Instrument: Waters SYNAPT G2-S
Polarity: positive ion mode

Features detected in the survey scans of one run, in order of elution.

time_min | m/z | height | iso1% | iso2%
5.33 | 128.987 | 1.4e2 | - | -
5.33 | 187.003 | 1.3e2 | - | -
5.33 | 193.918 | 1.1e2 | - | -
5.33 | 273.130 | 1.0e2 | - | -
5.33 | 161.133 | 9.6e1 | - | -
5.33 | 320.899 | 9.1e1 | - | -
5.34 | 457.265 | 2.3e2 | - | -
5.34 | 125.003 | 2.1e2 | - | -
5.34 | 210.948 | 1.8e2 | - | -
5.34 | 143.997 | 1.4e2 | - | -
5.34 | 365.104 | 1.2e2 | - | -
5.34 | 117.935 | 1.0e2 | - | -
5.34 | 216.099 | 9.7e1 | - | -
5.34 | 150.915 | 8.8e1 | - | -
5.36 | 430.246 | 1.3e2 | - | -
5.36 | 251.123 | 1.1e2 | - | -
5.38 | 148.018 | 1.2e2 | - | -
5.38 | 199.942 | 1.2e2 | - | -
5.38 | 256.895 | 9.5e1 | - | -
5.39 | 183.932 | 2.0e2 | - | -
5.39 | 278.902 | 1.6e2 | - | -
5.39 | 231.897 | 1.1e2 | - | -
5.39 | 248.965 | 8.9e1 | - | -
5.39 | 189.936 | 8.7e1 | - | -
5.41 | 197.990 | 1.9e2 | - | -
5.41 | 192.947 | 1.8e2 | - | -
5.41 | 135.045 | 1.5e2 | - | -
5.41 | 232.927 | 1.4e2 | - | -
5.41 | 253.910 | 1.4e2 | - | -
5.41 | 185.116 | 1.4e2 | - | -
5.41 | 154.968 | 1.2e2 | - | -
5.41 | 271.263 | 1.2e2 | - | -
5.41 | 188.919 | 9.0e1 | - | -
5.41 | 321.151 | 8.9e1 | - | -
5.41 | 232.892 | 8.4e1 | - | -
5.43 | 409.183 | 2.1e3 | - | -
5.43 | 371.227 | 1.7e3 | 25 | -
5.43 | 416.285 | 1.3e3 | 28 | -
5.43 | 388.253 | 9.5e2 | 21 | -
5.43 | 453.230 | 7.3e2 | 16 | -
